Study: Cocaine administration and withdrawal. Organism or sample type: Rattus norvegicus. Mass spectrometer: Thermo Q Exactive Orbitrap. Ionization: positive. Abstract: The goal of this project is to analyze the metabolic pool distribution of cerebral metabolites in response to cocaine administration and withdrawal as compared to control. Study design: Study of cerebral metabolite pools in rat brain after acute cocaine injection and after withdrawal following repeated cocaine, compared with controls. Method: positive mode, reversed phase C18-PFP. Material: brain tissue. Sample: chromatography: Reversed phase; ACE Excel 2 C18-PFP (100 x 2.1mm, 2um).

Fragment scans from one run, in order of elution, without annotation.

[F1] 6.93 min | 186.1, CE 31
strong (>30%): 110.1 167.1 168.2 169.1 170.1
medium (5-30%): 120.1 123.2 139.1 143.1 157.0

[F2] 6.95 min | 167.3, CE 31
strong (>30%): 121.1 139.1 149.0 150.1
medium (5-30%): 107.1 109.1 120.2 123.1 125.1 135.0

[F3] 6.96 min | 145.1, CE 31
strong (>30%): 127.1
medium (5-30%): 85.1 99.1 102.0
weak (<5%): 98.3 103.1 126.0

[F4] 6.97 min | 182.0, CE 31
strong (>30%): 133.1 134.1 135.1 164.0
medium (5-30%): 136.1 154.2 163.3
weak (<5%): 149.0 153.1 162.0

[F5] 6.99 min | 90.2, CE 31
strong (>30%): 62.2 72.1
medium (5-30%): 61.2

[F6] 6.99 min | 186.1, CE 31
strong (>30%): 110.1 167.1 168.3 169.1 170.0
medium (5-30%): 120.1 123.2 139.1 143.1 157.0

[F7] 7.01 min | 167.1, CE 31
strong (>30%): 120.1 121.1 139.1 149.0
medium (5-30%): 107.2 123.1 125.1 138.0 148.0 150.1

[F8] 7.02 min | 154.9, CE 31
strong (>30%): 109.1 136.0 137.1
medium (5-30%): 93.2 95.2 110.2 122.1 123.0 126.1 127.1

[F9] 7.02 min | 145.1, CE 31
strong (>30%): 127.0
medium (5-30%): 85.1 99.1 102.0
weak (<5%): 98.1 117.1

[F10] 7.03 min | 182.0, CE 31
strong (>30%): 133.2 134.1 135.1 164.0
medium (5-30%): 136.1 154.1 163.3
weak (<5%): 153.1 162.1 165.0

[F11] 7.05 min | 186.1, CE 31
strong (>30%): 110.1 167.1 168.3 169.0 170.1
medium (5-30%): 120.1 123.2 139.2 143.0 157.1

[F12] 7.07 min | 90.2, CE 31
strong (>30%): 62.1 72.1
medium (5-30%): 61.3
weak (<5%): 73.1

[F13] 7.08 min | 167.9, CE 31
strong (>30%): 121.1 139.1 149.1 150.0
medium (5-30%): 107.1 122.1 123.1 125.1 140.2 151.1

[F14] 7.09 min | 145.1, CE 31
strong (>30%): 127.0
medium (5-30%): 85.1 99.1 102.0
weak (<5%): 98.2 103.1

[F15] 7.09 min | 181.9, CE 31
strong (>30%): 133.2 134.2 135.1 164.0
medium (5-30%): 136.2 154.2 163.2
weak (<5%): 149.0 153.1 162.0

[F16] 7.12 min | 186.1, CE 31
strong (>30%): 110.1 167.1 168.3 169.1 170.0
medium (5-30%): 120.1 123.3 139.2 142.9 157.1

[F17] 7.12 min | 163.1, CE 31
strong (>30%): 107.1 145.0 146.0
medium (5-30%): 89.1 117.1 119.1 132.0 134.0 135.1 144.0

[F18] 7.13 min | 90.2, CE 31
strong (>30%): 62.1 72.1
medium (5-30%): 61.5 73.2
weak (<5%): 60.0 90.3

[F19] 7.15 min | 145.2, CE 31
strong (>30%): 127.1
medium (5-30%): 85.1 99.1 102.0
weak (<5%): 98.2 103.2 126.0

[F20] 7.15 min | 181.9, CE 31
strong (>30%): 133.1 134.1 135.1 164.0
medium (5-30%): 136.2 154.2 163.3
weak (<5%): 153.1 162.0 165.0

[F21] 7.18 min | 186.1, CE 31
strong (>30%): 167.1 169.1 170.1
medium (5-30%): 104.1 110.2 120.1 123.2 139.1 143.2 168.2

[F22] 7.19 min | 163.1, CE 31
strong (>30%): 107.1 145.1 146.0
medium (5-30%): 89.1 101.1 117.1 119.0 132.0 135.0 136.0

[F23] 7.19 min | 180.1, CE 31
strong (>30%): 133.1 134.1 150.9 152.1 161.2 162.0 163.1
medium (5-30%): 132.0 135.1 147.0

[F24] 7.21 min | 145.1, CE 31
strong (>30%): 127.0
medium (5-30%): 85.1 98.2 99.1 102.1
weak (<5%): 103.2 117.1

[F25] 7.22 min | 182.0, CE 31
strong (>30%): 133.2 134.1 135.1 164.0
medium (5-30%): 136.1 154.2 163.3
weak (<5%): 153.1 162.0 165.1

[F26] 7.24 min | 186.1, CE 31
strong (>30%): 110.1 167.1 168.2 169.1 170.0
medium (5-30%): 104.1 120.1 123.2 143.0 157.1

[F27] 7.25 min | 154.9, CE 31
strong (>30%): 109.2 136.0 137.1
medium (5-30%): 93.2 95.1 108.2 110.1 113.2 122.0 127.1

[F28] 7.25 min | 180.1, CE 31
strong (>30%): 133.1 134.1 151.0 162.0 163.1
medium (5-30%): 132.1 135.2 147.1 152.0 161.1

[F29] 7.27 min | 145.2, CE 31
strong (>30%): 127.0
medium (5-30%): 85.2 99.1 102.1
weak (<5%): 98.3 103.2

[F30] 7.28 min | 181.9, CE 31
strong (>30%): 133.2 134.1 135.1 164.0
medium (5-30%): 136.2 154.2 163.3
weak (<5%): 153.1 162.0 165.1

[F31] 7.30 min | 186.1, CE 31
strong (>30%): 167.1 168.2 169.1 170.0
medium (5-30%): 110.1 120.1 123.2 142.9 151.1 157.1

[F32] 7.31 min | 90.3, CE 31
strong (>30%): 62.1 72.0
medium (5-30%): 61.2 73.1
weak (<5%): 59.1

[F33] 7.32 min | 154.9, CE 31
strong (>30%): 109.1 136.0 137.1
medium (5-30%): 93.2 95.2 108.2 110.1 122.2 126.0 127.1

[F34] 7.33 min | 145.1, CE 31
strong (>30%): 127.0
medium (5-30%): 85.1 99.1 102.0 126.0
weak (<5%): 86.1 98.3 103.1 117.1

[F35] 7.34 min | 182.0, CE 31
strong (>30%): 133.1 134.1 135.1 164.0
medium (5-30%): 136.1 154.2 163.3
weak (<5%): 153.2 162.1 165.0

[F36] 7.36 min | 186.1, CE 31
strong (>30%): 110.1 167.1 168.2 169.0 170.0
medium (5-30%): 95.1 120.0 123.2 143.0 151.0

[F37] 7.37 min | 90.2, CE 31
strong (>30%): 62.1 72.1
medium (5-30%): 61.3 73.1
weak (<5%): 60.3

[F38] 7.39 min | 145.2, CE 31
strong (>30%): 85.1 127.1
medium (5-30%): 99.1 102.1
weak (<5%): 86.2 98.2 103.2 117.2 126.1

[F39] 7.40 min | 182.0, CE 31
strong (>30%): 133.1 134.2 135.1 164.0
medium (5-30%): 136.2 154.2 163.2
weak (<5%): 149.0 162.0 165.1

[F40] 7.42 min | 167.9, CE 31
strong (>30%): 121.1 149.0 150.0
medium (5-30%): 107.1 122.1 123.1 125.1 139.1 140.1 151.1

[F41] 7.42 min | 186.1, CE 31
strong (>30%): 110.1 167.1 168.2 169.0 170.0
medium (5-30%): 120.0 123.2 139.2 143.1 157.1

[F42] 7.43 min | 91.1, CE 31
strong (>30%): 73.1
medium (5-30%): 72.2
weak (<5%): 59.2

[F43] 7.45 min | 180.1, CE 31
strong (>30%): 133.1 134.1 151.0 162.1 163.1
medium (5-30%): 132.4 135.1 147.0 152.1 161.3

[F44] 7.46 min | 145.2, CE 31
strong (>30%): 85.1 127.0
medium (5-30%): 99.2 102.0
weak (<5%): 86.2 98.2 103.2 117.2

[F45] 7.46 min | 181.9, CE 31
strong (>30%): 133.1 134.1 135.1
medium (5-30%): 136.2 148.9 154.2 163.1 164.0
weak (<5%): 153.1 162.0

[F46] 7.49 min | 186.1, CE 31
strong (>30%): 110.1 167.1 168.2 169.1 170.0
medium (5-30%): 104.1 120.1 123.2 139.1 142.9

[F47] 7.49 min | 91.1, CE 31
strong (>30%): 73.1
weak (<5%): 59.2 63.1
